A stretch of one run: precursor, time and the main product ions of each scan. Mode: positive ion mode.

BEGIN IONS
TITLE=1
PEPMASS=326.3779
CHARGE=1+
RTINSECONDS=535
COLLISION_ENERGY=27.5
98.984 15
174.992 4
326.377 100
END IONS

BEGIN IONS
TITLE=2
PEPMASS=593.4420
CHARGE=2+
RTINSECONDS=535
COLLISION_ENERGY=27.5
57.070 9
71.086 7
73.065 6
85.101 5
87.044 7
89.060 100
127.392 5
133.086 56
137.707 5
155.099 7
177.112 20
184.073 19
199.124 5
202.639 5
370.701 6
635.770 7
812.891 7
939.554 6
END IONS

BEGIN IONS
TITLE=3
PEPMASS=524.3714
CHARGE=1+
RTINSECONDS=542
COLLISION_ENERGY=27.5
86.096 9
104.107 82
184.073 100
506.360 7
524.369 15
END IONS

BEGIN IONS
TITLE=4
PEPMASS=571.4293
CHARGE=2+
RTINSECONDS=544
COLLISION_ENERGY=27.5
57.070 22
61.958 4
71.086 20
85.101 7
87.044 5
89.060 100
91.809 6
97.101 5
102.068 5
117.091 6
120.432 4
124.081 6
133.086 78
177.112 38
368.686 5
497.572 5
662.724 6
879.124 6
END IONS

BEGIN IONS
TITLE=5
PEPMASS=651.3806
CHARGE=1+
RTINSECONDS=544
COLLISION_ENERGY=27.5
159.059 13
183.041 5
184.096 7
243.117 6
261.127 49
293.281 5
553.402 100
END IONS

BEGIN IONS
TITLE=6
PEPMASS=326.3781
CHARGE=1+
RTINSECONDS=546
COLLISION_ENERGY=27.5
98.984 49
174.992 12
326.377 100
END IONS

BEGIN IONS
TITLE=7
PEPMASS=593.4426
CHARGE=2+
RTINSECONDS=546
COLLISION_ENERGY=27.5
71.085 8
85.101 10
89.059 100
91.811 13
131.943 7
133.086 72
142.938 8
177.112 25
184.074 8
199.125 8
339.962 7
375.228 9
386.306 9
405.895 8
473.194 7
532.254 8
591.600 8
756.614 8
END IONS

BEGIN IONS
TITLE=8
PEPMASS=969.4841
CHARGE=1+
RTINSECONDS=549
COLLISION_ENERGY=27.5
55.052 5
58.956 6
62.991 5
67.054 8
80.032 6
85.901 6
198.974 14
278.941 65
296.950 13
308.991 7
326.000 7
337.273 100
615.207 8
633.218 30
END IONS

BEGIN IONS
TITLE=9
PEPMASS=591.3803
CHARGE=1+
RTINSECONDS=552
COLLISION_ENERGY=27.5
56.932 1
104.107 2
182.138 1
440.751 2
561.455 1
573.365 2
591.379 100
END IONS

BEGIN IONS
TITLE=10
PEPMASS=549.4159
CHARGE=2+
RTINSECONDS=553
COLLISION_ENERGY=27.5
57.070 10
71.086 19
73.065 6
80.054 7
87.044 10
89.060 100
111.580 5
117.090 7
124.081 5
133.086 95
146.093 6
146.936 5
153.599 6
155.099 9
177.111 33
221.138 21
593.286 6
714.678 6
END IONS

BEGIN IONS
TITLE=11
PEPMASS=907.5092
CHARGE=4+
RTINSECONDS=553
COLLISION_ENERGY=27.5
337.273 100
385.457 4
END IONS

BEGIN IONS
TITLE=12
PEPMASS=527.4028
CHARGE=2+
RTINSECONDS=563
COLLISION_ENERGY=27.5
57.070 14
71.086 19
73.065 6
80.055 4
85.101 17
87.044 6
89.060 100
124.080 5
133.086 72
155.099 6
158.912 31
177.112 39
221.138 15
END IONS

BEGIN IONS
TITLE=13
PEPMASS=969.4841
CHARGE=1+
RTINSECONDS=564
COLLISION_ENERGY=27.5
176.078 13
198.974 22
278.939 77
337.273 71
461.204 100
479.213 16
553.255 13
615.204 53
633.221 56
736.565 12
END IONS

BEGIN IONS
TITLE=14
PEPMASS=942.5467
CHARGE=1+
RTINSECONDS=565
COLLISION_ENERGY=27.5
95.085 7
337.273 100
END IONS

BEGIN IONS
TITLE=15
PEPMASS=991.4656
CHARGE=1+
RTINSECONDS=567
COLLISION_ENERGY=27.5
72.938 8
127.982 9
198.974 20
403.397 8
461.202 100
553.247 10
637.184 82
END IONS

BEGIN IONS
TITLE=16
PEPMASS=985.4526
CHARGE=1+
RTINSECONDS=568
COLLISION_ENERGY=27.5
86.117 8
134.954 7
176.794 8
200.810 8
214.948 17
275.740 9
294.914 37
477.180 18
493.929 12
545.747 9
631.171 100
649.189 37
720.192 11
END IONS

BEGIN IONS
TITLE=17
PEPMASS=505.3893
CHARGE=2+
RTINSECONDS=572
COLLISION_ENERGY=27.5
57.070 20
71.086 21
73.065 6
85.101 10
87.044 11
89.060 100
97.101 5
98.485 5
102.067 9
124.081 6
133.086 70
155.099 6
177.112 44
199.125 8
221.139 8
420.358 5
540.058 5
664.379 6
END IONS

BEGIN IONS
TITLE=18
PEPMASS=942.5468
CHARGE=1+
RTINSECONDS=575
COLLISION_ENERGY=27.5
337.273 100
END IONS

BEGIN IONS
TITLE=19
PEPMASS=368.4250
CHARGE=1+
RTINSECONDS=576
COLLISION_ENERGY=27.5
368.424 100
END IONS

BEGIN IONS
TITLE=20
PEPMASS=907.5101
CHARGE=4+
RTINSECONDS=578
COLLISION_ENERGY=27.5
337.273 100
1819.612 4
1948.729 4
3030.564 4
3267.012 4
END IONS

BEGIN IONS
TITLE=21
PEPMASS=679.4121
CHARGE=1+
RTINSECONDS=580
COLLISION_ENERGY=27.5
159.059 6
175.053 6
183.041 13
184.096 11
243.116 5
261.126 75
359.103 11
581.350 4
581.433 100
END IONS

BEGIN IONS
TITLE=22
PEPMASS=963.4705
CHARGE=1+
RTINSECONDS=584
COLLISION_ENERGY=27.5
86.081 8
233.799 8
272.930 10
290.942 9
364.970 30
393.839 8
455.186 18
473.197 100
609.193 51
779.795 9
END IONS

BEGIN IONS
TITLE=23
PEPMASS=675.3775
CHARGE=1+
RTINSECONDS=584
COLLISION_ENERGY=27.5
55.021 3
402.712 4
465.348 30
521.331 5
535.671 4
577.400 67
595.406 19
657.360 6
675.374 100
END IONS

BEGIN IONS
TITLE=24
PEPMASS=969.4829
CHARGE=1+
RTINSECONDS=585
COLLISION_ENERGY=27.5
198.974 26
278.939 17
337.274 14
461.203 100
479.213 8
553.250 21
615.204 30
633.218 7
END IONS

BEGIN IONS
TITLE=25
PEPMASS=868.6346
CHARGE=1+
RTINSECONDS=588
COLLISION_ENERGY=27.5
109.870 4
184.073 30
215.127 54
311.294 100
449.208 5
533.398 5
602.373 5
END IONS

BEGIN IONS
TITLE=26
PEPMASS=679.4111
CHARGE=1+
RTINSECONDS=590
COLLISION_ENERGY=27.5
159.058 8
183.041 9
184.096 11
243.115 4
261.126 91
359.102 8
581.433 100
END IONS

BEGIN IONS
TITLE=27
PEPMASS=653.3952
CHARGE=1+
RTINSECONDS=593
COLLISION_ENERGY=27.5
159.058 9
183.041 6
184.097 12
261.126 69
359.103 8
555.418 100
END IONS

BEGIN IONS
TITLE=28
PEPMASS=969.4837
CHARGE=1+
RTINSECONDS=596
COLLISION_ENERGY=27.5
167.058 5
198.973 37
278.940 26
309.989 5
337.273 20
461.202 100
553.250 20
615.206 30
631.537 6
664.192 6
END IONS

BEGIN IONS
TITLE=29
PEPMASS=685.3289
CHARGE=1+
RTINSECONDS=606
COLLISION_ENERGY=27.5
83.085 4
95.085 4
97.101 5
275.273 10
293.284 11
340.004 100
359.027 10
END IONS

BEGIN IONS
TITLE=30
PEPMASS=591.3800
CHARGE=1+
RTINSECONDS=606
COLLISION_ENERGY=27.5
461.316 4
517.301 1
573.370 3
591.379 100
END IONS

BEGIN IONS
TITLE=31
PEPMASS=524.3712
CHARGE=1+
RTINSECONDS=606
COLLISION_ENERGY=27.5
86.096 4
104.107 67
184.073 100
506.362 9
524.371 15
END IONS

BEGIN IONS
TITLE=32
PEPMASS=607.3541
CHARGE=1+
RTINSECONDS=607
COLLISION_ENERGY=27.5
51.623 7
53.762 7
60.225 7
139.438 8
153.705 10
184.074 10
312.349 8
607.353 100
END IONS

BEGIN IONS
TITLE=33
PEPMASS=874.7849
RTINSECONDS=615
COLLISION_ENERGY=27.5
82.985 11
95.085 23
126.901 13
168.969 12
184.073 100
481.092 11
558.403 11
575.506 18
577.514 21
601.522 21
686.274 13
END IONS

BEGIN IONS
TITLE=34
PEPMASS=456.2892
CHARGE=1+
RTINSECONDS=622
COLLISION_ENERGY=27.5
55.935 5
71.929 5
85.028 25
90.977 6
102.128 4
129.972 5
134.924 5
151.976 5
216.842 6
222.934 5
242.061 6
256.076 5
256.184 5
279.096 5
336.174 19
337.182 33
355.193 100
363.802 5
END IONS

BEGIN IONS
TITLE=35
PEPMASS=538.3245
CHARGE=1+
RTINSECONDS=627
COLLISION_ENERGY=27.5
104.107 44
167.979 52
184.073 6
223.063 52
225.042 14
264.269 5
299.062 43
301.058 10
477.271 100
538.319 43
END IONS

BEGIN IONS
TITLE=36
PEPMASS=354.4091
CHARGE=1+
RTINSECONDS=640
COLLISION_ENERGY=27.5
103.075 1
354.409 100
END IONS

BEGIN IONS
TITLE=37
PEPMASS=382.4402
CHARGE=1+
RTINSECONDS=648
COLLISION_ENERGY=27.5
59.000 1
66.902 1
87.044 2
267.149 1
341.396 4
382.440 100
END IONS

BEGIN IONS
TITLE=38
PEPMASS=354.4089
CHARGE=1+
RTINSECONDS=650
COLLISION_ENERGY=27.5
103.075 1
354.409 100
END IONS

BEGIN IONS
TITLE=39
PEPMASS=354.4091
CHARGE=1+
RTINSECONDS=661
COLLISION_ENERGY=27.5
103.075 5
354.409 100
END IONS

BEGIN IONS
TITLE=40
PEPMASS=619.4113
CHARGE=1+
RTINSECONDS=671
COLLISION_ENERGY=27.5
51.270 1
68.820 2
68.823 3
91.808 1
118.534 1
122.828 1
131.768 2
348.507 1
601.402 2
619.410 100
END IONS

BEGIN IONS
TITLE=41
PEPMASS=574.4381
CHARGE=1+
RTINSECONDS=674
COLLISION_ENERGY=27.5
102.128 100
END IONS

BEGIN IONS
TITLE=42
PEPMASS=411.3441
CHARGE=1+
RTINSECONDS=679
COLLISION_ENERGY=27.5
63.029 1
80.948 2
90.977 2
411.343 100
END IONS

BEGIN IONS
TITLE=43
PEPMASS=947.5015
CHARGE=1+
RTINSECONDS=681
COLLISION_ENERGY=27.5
81.069 4
95.085 4
176.992 5
195.003 14
256.958 5
349.005 100
599.502 13
END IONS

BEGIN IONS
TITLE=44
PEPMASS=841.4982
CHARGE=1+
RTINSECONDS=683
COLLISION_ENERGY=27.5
120.966 92
184.073 86
194.839 14
337.273 100
359.253 18
385.273 78
407.255 91
457.230 51
505.232 88
END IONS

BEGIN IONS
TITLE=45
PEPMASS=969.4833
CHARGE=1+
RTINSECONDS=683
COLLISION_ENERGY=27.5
95.085 11
102.072 7
198.973 100
216.984 16
253.306 9
278.940 52
352.977 46
370.988 73
455.051 9
587.632 10
599.505 14
813.706 10
815.470 11
924.202 10
END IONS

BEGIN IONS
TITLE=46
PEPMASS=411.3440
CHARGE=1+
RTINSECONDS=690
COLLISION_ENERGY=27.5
65.781 1
72.856 1
72.936 2
75.115 2
77.904 1
91.807 2
91.812 4
92.386 2
98.414 1
134.497 2
135.576 1
180.773 1
219.292 2
220.285 2
411.343 100
END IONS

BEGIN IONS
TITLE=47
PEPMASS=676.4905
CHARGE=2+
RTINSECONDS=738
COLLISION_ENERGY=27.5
184.073 100
END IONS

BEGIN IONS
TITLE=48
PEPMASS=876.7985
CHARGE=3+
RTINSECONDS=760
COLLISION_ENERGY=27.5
91.811 10
184.073 20
265.253 6
485.200 7
575.509 14
577.519 100
578.524 5
579.533 7
602.510 5
603.533 57
789.440 33
915.845 5
1387.831 4
1847.656 6
END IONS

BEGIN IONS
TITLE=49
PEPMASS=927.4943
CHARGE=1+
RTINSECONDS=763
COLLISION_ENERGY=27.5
286.990 100
305.000 11
927.491 6
END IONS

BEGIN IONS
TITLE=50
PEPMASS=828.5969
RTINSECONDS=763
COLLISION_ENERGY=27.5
86.096 5
184.073 100
END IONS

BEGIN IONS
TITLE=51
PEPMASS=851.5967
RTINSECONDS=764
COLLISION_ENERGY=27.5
86.096 15
146.981 24
184.073 100
185.076 10
577.515 4
668.471 25
END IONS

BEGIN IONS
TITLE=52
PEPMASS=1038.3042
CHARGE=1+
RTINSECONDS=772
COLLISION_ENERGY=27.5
50.913 16
83.988 20
111.985 19
296.200 25
340.004 100
779.468 27
889.600 27
920.382 26
941.619 26
END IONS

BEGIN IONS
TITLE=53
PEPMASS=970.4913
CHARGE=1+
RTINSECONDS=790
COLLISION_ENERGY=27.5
102.128 100
END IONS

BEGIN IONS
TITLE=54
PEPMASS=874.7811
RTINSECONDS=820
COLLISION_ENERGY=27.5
86.097 11
184.073 100
189.846 7
289.355 8
END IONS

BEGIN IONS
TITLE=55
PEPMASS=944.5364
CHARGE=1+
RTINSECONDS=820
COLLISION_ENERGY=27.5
86.096 44
130.947 7
146.982 69
211.978 9
236.885 9
320.831 10
463.718 9
497.825 10
597.255 9
638.890 9
693.488 100
END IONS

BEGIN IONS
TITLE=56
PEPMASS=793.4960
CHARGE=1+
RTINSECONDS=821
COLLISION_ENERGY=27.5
184.073 33
195.003 100
599.505 7
621.482 8
END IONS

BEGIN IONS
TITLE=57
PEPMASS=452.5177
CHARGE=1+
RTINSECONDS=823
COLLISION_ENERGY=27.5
89.059 3
133.086 2
239.149 1
241.112 1
452.518 100
END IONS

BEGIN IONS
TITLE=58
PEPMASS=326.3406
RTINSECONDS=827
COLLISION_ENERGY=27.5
98.984 46
174.992 11
326.341 100
END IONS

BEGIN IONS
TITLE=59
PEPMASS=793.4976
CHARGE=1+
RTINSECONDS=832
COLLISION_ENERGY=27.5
184.073 55
185.076 8
195.003 100
599.500 7
621.487 7
END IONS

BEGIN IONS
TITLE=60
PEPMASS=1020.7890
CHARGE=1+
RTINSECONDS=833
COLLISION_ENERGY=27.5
109.101 4
307.263 40
309.278 100
503.019 4
738.556 6
END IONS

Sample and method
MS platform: Thermo Q Exactive Orbitrap
Method: positive mode
Run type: pooled QC
Sample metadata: chromatography: Reversed phase; Imtakt Cadenza CD-C18 (150 x 2.1mm, 3um); sample source: Heart; material: Heart; genotype: WT
Dataset: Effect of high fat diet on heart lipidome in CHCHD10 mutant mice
